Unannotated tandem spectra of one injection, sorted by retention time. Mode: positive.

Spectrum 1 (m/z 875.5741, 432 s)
#MZ	norm. int. [%]
259.0879	26
277.1011	14
305.0959	33
323.1045	34
324.1136	6
362.1522	15
445.2430	5
591.3167	8
700.4792	12
701.4838	9
703.4473	12
704.4497	8
756.5406	6
760.5052	6
763.4632	5
812.6044	20
813.6185	12
815.5740	24
816.5845	15
871.6210	14
872.6316	100
873.6346	72

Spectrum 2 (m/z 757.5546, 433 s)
#MZ	norm. int. [%]
320.1162	25
376.2410	30
431.2454	36
432.2408	54
515.3766	100
516.3629	34
533.3129	32
645.4473	79
646.4537	30

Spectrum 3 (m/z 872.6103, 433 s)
#MZ	norm. int. [%]
259.0872	41
277.0981	28
288.1482	17
305.0948	62
316.1444	15
323.1059	76
362.1539	21
445.2496	17
588.3513	20
643.4160	18
698.4647	13
700.4787	38
701.4811	18
703.4459	47
755.5435	15
760.5009	22
812.6061	59
813.6066	28
814.6147	15
815.5761	52
816.5764	19
870.6187	100

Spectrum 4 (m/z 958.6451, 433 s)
#MZ	norm. int. [%]
285.1037	24
303.1128	62
311.2863	28
313.1010	19
331.1094	39
342.1621	15
349.1201	94
360.1771	16
367.1351	16
406.1851	25
849.6053	21
898.6440	31
899.6472	26
901.6044	18
954.6876	40
956.6587	100

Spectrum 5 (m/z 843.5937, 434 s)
#MZ	norm. int. [%]
277.1459	30
305.1329	38
517.2847	29
602.4139	50
649.4832	38
671.4635	45
731.4789	44
732.4796	31
783.5901	100
784.5906	48
839.5840	47
841.5804	36

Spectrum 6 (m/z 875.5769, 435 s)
#MZ	norm. int. [%]
259.0851	8
261.0995	3
277.0944	7
287.0807	5
305.0916	13
323.1021	25
324.1101	3
362.1475	4
591.3063	2
643.4153	5
644.4147	2
700.4745	3
703.4347	6
755.5455	3
812.6069	4
813.6082	2
815.5647	11
816.5723	5
871.6053	3
872.6232	36
873.6279	18
875.5885	100

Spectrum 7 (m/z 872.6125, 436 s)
#MZ	norm. int. [%]
259.0826	21
261.1011	6
277.0934	20
287.0814	16
305.0948	23
323.1019	39
362.1481	10
379.1699	4
531.2897	5
643.4185	14
700.4727	13
701.4819	4
703.4322	17
755.5377	7
760.5052	5
763.4603	4
812.6014	17
813.6080	7
815.5638	24
816.5690	5
870.6105	27
872.6241	100

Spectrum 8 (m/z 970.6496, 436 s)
#MZ	norm. int. [%]
217.0939	3
298.1715	4
326.1595	8
336.1506	4
344.1717	6
354.1573	7
372.1707	6
382.1598	5
400.1635	11
401.1704	3
418.1761	17
419.1819	3
738.4879	5
798.5117	7
799.5016	4
850.6197	4
851.6243	3
858.5486	3
910.6429	10
911.6481	8
967.6424	3
970.6638	100

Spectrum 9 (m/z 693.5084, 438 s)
#MZ	norm. int. [%]
411.2608	61
578.3640	22
689.4900	37
690.4923	100
691.1167	23
691.5003	92

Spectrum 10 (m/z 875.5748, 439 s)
#MZ	norm. int. [%]
259.0857	21
277.0997	21
287.0809	10
295.1092	6
305.0959	16
323.1054	38
334.1530	6
362.1520	10
380.1664	6
420.1899	5
700.4778	7
703.4422	11
704.4547	7
755.5598	7
760.5001	10
763.4674	5
812.6048	12
815.5700	15
816.5781	9
871.6119	15
872.6287	100
873.6328	67

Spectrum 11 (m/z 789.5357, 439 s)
#MZ	norm. int. [%]
235.0861	10
279.0754	15
465.2443	5
505.2692	12
506.2745	8
548.3889	13
549.3890	6
562.3372	11
563.3406	7
565.2958	17
566.3116	10
617.4003	13
674.4634	17
675.4621	8
677.4251	33
678.4399	21
679.4545	6
729.5251	12
730.5331	8
785.5673	5
786.5921	100
787.5948	62

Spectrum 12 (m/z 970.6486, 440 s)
#MZ	norm. int. [%]
308.1597	28
326.1722	42
354.1621	79
372.1762	51
377.1618	27
382.1548	37
390.1815	22
400.1715	69
401.1676	25
418.1808	75
419.1839	32
686.3890	20
738.5083	25
798.5220	48
799.5216	29
850.6295	47
910.6501	100
911.6583	85
912.6732	32
914.6537	39
966.6544	29
967.6442	41

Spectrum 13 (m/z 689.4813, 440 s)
#MZ	norm. int. [%]
353.1129	27
465.2413	50
466.2413	26
577.3673	100
578.3697	30
687.4752	85

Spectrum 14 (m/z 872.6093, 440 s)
#MZ	norm. int. [%]
221.0721	12
259.0879	19
277.0992	14
287.0831	12
305.0929	29
316.1411	14
323.1057	50
324.1139	8
362.1551	12
363.1636	9
591.3129	10
700.4809	10
703.4409	11
760.5052	10
810.5949	10
812.6104	29
813.6157	9
815.5712	18
816.5790	10
868.6461	14
870.6119	100
871.1083	59

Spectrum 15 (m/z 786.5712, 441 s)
#MZ	norm. int. [%]
233.0710	17
235.0861	18
251.0822	14
279.0773	100
297.0879	30
353.1505	16
393.1464	18
505.2751	45
561.3295	16
562.3331	24
565.2967	23
617.4013	95
618.3980	19
672.4477	16
673.4643	18
674.4663	55
675.4625	30
677.4255	64
678.4375	14
729.5306	86
730.5339	21
784.5726	49

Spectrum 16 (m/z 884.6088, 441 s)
#MZ	norm. int. [%]
300.1500	22
302.1669	34
328.1483	50
329.1495	14
330.1629	17
346.1551	26
374.1554	64
375.1571	16
392.1688	21
600.3503	31
601.3527	16
656.4091	15
712.4763	81
713.4811	40
772.5106	26
773.5162	28
824.6068	100
825.6151	57
826.6138	19
880.6054	35
881.7141	41
882.7146	32

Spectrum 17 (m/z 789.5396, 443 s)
#MZ	norm. int. [%]
207.0930	11
233.0739	13
235.0898	20
251.0830	14
261.0699	14
279.0825	100
280.0831	15
297.0931	31
505.2827	38
506.2835	12
562.3441	10
565.3076	16
617.4125	86
618.4171	32
674.4716	15
675.4752	12
677.4367	53
678.4424	21
729.5441	83
730.5491	31
786.6049	97
787.6043	62

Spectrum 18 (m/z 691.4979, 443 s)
#MZ	norm. int. [%]
465.2449	8
467.2639	17
468.2715	4
577.3787	25
579.3976	45
580.4014	15
688.4958	7
689.5105	100

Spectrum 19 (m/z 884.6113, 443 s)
#MZ	norm. int. [%]
282.1463	24
300.1594	17
302.1749	23
310.1389	13
328.1540	44
330.1658	15
346.1631	21
374.1616	63
375.1691	12
392.1679	14
600.3574	28
601.3705	13
712.4964	82
713.4999	33
772.5184	32
773.5217	13
824.6222	100
825.6295	53
826.6282	18
880.6179	16
881.7230	34
882.7274	25

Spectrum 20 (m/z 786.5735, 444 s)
#MZ	norm. int. [%]
207.0927	12
233.0748	12
235.0910	17
251.0882	15
261.0736	19
279.0831	99
297.0935	49
353.1555	16
393.1539	15
505.2841	55
506.2790	11
562.3406	25
565.3071	16
617.4120	92
618.4198	14
672.4579	11
674.4755	45
675.4799	14
677.4391	61
729.5447	100
730.5487	24
784.5886	43

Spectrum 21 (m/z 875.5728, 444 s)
#MZ	norm. int. [%]
221.0717	13
241.0752	13
245.0748	33
259.0944	71
277.1047	36
287.0869	48
305.0994	89
311.2921	18
323.1121	100
324.1150	21
362.1579	15
379.1708	20
703.4569	15
789.5710	20
815.5847	25
816.5956	32
870.6093	13
871.1205	26
871.6242	72
872.1254	32
872.6314	50
873.6511	31

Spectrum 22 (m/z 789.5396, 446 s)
#MZ	norm. int. [%]
207.0926	13
233.0727	13
251.0856	17
261.0725	19
279.0805	100
280.0833	16
297.0923	41
353.1581	9
505.2796	49
506.2802	10
561.3454	7
562.3468	7
617.4102	76
618.4138	27
674.4727	13
677.4321	32
678.4402	13
729.5422	65
730.5441	38
731.5463	8
786.6002	60
787.6052	36

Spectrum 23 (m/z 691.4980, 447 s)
#MZ	norm. int. [%]
353.1205	8
465.2466	13
466.2483	5
467.2567	9
468.2705	5
577.3715	24
578.3822	6
579.3922	23
580.3932	7
688.4905	5
689.5065	100

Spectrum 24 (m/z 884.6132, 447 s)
#MZ	norm. int. [%]
282.1420	14
284.1573	16
300.1520	15
302.1664	27
310.1385	17
328.1553	29
346.1584	17
374.1564	67
392.1734	13
600.3575	33
601.3630	17
712.4905	69
713.4879	31
714.5069	13
772.5116	40
773.5321	16
824.6218	100
825.6258	44
826.6260	20
880.6298	16
881.7086	34
882.7175	29

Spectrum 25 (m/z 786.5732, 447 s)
#MZ	norm. int. [%]
207.0921	7
215.0606	9
233.0726	26
235.0876	6
251.0838	10
261.0691	27
279.0812	100
280.0842	7
297.0922	36
353.1572	13
505.2824	21
561.3412	8
565.3019	8
617.4112	49
618.4163	10
673.4808	8
674.4700	20
675.4701	7
677.4305	32
729.5391	56
730.5384	17
784.5825	23

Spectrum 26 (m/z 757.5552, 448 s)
#MZ	norm. int. [%]
194.9967	17
403.2540	20
404.2479	18
431.2489	43
432.2361	92
433.2473	15
515.3867	100
516.3832	31
533.3227	20
543.3860	17
544.3632	26
645.4550	68
646.4578	28
689.5043	15
691.5197	16
754.5608	15

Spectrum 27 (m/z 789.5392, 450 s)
#MZ	norm. int. [%]
233.0704	27
251.0819	15
261.0667	24
262.0706	8
279.0782	100
280.0798	16
297.0879	34
298.0927	10
353.1498	8
361.2279	9
505.2744	14
548.3918	8
617.4003	26
618.4067	16
677.4247	20
678.4437	10
729.5314	37
730.5316	16
785.5576	9
786.0615	10
786.5806	12
787.5890	9

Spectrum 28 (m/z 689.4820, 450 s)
#MZ	norm. int. [%]
353.1144	18
465.2388	71
466.2453	19
549.4765	12
577.3671	100
578.3801	42
579.3865	16
687.4650	74

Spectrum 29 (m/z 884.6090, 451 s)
#MZ	norm. int. [%]
300.1512	18
302.1670	17
328.1461	31
346.1524	17
374.1554	66
375.1539	18
392.1603	28
600.3496	35
712.4799	65
713.4828	28
772.5015	49
773.5205	29
779.4979	17
824.6060	100
825.6102	46
880.5991	33
881.1142	24
881.7061	52
882.7094	29

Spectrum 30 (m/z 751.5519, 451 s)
#MZ	norm. int. [%]
469.3102	100
709.5238	24
747.5332	56
748.5182	79
749.5127	74
749.8270	60

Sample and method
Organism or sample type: Pseudomonas fluorescens
Instrument: Bruker micrOTOF II
Method: Bruker micrOTOF II LC-MS/MS
Setting: wheat rhizosphere
Study: Large Pseudomonas UK Collection
Repository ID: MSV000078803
